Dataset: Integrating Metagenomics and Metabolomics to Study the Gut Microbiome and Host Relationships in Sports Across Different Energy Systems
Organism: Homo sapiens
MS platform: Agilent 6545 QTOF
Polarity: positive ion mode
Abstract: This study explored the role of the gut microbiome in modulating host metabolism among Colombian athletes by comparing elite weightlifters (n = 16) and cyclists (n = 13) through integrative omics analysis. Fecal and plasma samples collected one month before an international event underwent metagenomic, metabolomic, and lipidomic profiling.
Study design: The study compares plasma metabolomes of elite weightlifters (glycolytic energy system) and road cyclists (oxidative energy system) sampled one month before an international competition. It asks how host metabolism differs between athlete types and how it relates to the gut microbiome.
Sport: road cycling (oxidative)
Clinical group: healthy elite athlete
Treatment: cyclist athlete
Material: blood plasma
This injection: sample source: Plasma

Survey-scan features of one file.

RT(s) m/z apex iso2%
1110 111.092 1.4e3 -
1111 400.936 1.6e3 -
1118 72.954 5.6e3 -
1120 99.958 3.0e3 -
1120 88.942 1.4e3 -
1122 62.929 1.2e3 -
1124 189.864 1.1e3 -
1126 103.954 1.6e3 -
1127 105.946 2.0e3 -
1127 118.097 1.4e3 -
1128 81.946 1.7e3 -
1131 195.874 1.2e3 -
1132 87.944 1.9e3 -
1133 364.792 1.2e3 -
1134 361.794 1.9e3 -
1134 379.833 1.8e3 -
1134 55.943 1.4e3 -
1134 307.800 1.2e3 -
1135 99.976 2.8e3 -
1135 597.644 1.2e3 -
1136 453.826 1.5e3 -
1136 318.810 1.1e3 -
1137 454.787 2.4e3 -
1137 525.714 1.4e3 -
1137 471.795 1.4e3 -
1137 88.981 1.3e3 -
1138 409.788 1.8e3 -
1138 80.993 1.4e3 -
1138 113.975 1.3e3 -
1139 128.951 7.4e3 -
1139 316.796 1.9e3 -
1139 262.857 1.8e3 -
1140 99.967 5.7e3 -
1140 424.831 2.4e3 -
1140 406.791 2.1e3 -
1140 379.784 1.5e3 -
1141 99.958 6.2e3 -
1141 107.950 2.2e3 -
1141 89.966 1.2e3 -
1142 480.716 2.0e3 -
1142 320.794 1.2e3 -
1142 118.955 1.2e3 -
1142 365.789 1.2e3 -
1143 205.859 1.2e3 -
1144 408.787 7.2e3 -
1144 100.932 3.4e3 -
1145 451.789 3.0e3 -
1146 71.949 4.1e3 -
1146 125.927 1.4e3 -
1146 71.962 1.2e3 -
1147 90.957 4.2e3 -
1147 96.961 2.0e3 -
1147 128.972 1.2e3 -
1149 74.945 1.5e3 -
1150 167.917 1.5e3 -
1153 130.966 3.7e3 -
1153 55.943 1.4e3 -
1155 296.808 1.6e3 -
1155 284.807 1.3e3 -
1156 195.874 1.5e3 -
1156 99.935 1.3e3 -
1156 141.959 1.2e3 -
1157 90.974 2.4e3 -
1157 217.859 2.0e3 -
1158 103.940 2.0e3 -
1159 89.950 1.9e3 -
1159 113.974 1.4e3 -
1159 104.948 1.3e3 -
1159 671.642 1.3e3 -
1159 74.941 1.2e3 -
1160 55.949 1.3e3 -
1161 118.943 5.1e3 -
1161 100.949 4.8e3 -
1161 75.973 1.4e3 -
1162 160.862 2.1e3 -
1162 89.959 1.7e3 -
1162 118.955 1.2e3 -
1163 196.883 3.1e3 -
1163 90.903 2.2e3 -
1163 114.948 1.6e3 -
1163 114.966 1.5e3 -
1164 74.936 1.5e3 -
1164 324.802 1.5e3 -
1164 206.917 4.0e3 -
1164 143.859 2.4e3 -
1164 97.932 2.0e3 -
1164 81.963 1.6e3 -
1164 435.718 1.4e3 -
1165 87.924 6.9e3 -
1165 88.941 3.3e3 -
1165 613.638 1.2e3 -
1166 218.867 7.0e3 -
1166 179.880 6.5e3 -
1166 90.966 5.1e3 -
1166 208.883 4.8e3 -
1166 480.765 2.2e3 -
1166 170.867 1.9e3 -
1166 131.973 1.9e3 -
1166 70.951 1.7e3 -
1167 88.952 8.4e3 -
1167 334.836 2.3e3 -
1167 244.867 1.9e3 -
1167 178.922 1.9e3 -
1167 316.797 1.7e3 -
1167 180.887 1.5e3 -
1167 294.792 1.2e3 -
1168 161.870 4.9e3 -
1168 162.877 4.3e3 -
1168 105.945 2.4e3 -
1168 251.810 2.0e3 -
1168 122.964 1.8e3 -
1168 106.954 1.3e3 -
1169 69.934 2.7e3 -
1169 312.802 2.1e3 -
1169 202.872 1.6e3 -
1169 453.729 1.3e3 -
1169 496.710 1.2e3 -
1170 318.792 7.2e3 -
1170 177.864 4.7e3 -
1170 112.956 2.5e3 -
1170 144.867 2.2e3 -
1170 177.884 1.9e3 -
1170 191.874 1.4e3 -
1170 53.939 1.2e3 -
1170 568.640 1.2e3 -
1171 172.862 8.0e3 -
1171 178.872 3.7e3 -
1171 86.937 3.4e3 -
1171 86.946 1.8e3 -
1171 115.963 1.4e3 -
1171 122.054 1.3e3 -
1172 100.948 4.2e3 -
1172 115.943 3.5e3 -
1172 91.955 3.3e3 -
1172 79.942 3.0e3 -
1172 188.877 2.0e3 -
1172 109.943 1.9e3 -
1172 197.891 1.9e3 -
1172 88.969 1.4e3 -
1172 207.875 1.3e3 -
1173 97.953 8.4e3 -
1173 509.720 3.7e3 -
1173 70.958 1.8e3 -
1173 507.723 1.4e3 -
1173 103.954 1.3e3 -
1174 235.870 3.8e3 -
1174 97.969 1.3e3 -
1175 56.943 4.7e3 -
1176 99.967 7.9e3 -
1176 159.854 1.3e3 -
1177 74.953 2.5e3 -
1177 74.945 1.7e3 -
1177 230.890 1.5e3 -
1177 236.876 1.4e3 -
1177 159.874 1.4e3 -
1178 140.951 2.2e3 -
1178 108.914 1.2e3 -
1179 136.908 1.4e3 -
1179 83.940 1.3e3 -
1179 88.982 1.2e3 -
1180 79.007 1.3e3 -
1181 101.940 2.6e3 -
1182 101.949 2.1e3 -
1185 170.914 1.8e3 -
1185 88.959 1.5e3 -
1187 103.956 1.2e3 -
1191 89.958 1.1e3 -
1192 100.946 2.7e3 -
1192 99.976 2.2e3 -
1199 102.013 1.6e3 -
1203 105.946 1.7e3 -
1206 75.974 1.5e3 -
1207 107.049 2.4e3 -
1214 90.957 2.5e3 -
1221 80.993 1.3e3 -
1223 959.964 1.5e3 -
1225 100.950 1.4e3 -
1226 222.113 1.5e3 -
1232 165.055 1.4e3 -
1234 118.898 1.1e3 -
1235 73.954 1.4e3 -
1239 90.958 2.1e3 -
1240 102.947 1.6e3 -
1240 353.267 1.5e3 -
1243 102.013 1.6e3 -
1245 122.054 2.0e3 -
1250 67.998 1.6e3 -
1252 58.998 1.2e3 -
1252 100.948 1.2e3 -
1257 79.006 1.4e3 -
1260 84.938 1.3e3 -
1264 71.951 1.3e3 -
1265 77.941 1.5e3 -
1265 88.942 1.2e3 -
1266 90.957 2.0e3 -
1267 73.955 1.4e3 -
1267 119.090 1.2e3 -
1270 156.974 1.8e3 -
1272 71.948 1.3e3 -
1273 79.006 1.2e3 -
1281 67.998 1.6e3 -
1282 86.937 1.5e3 -
1284 71.950 1.4e3 -
1288 98.984 1.4e3 -
1291 80.993 1.3e3 -
1298 84.938 1.6e3 -
1313 225.132 1.2e3 -
1315 165.054 1.2e3 -
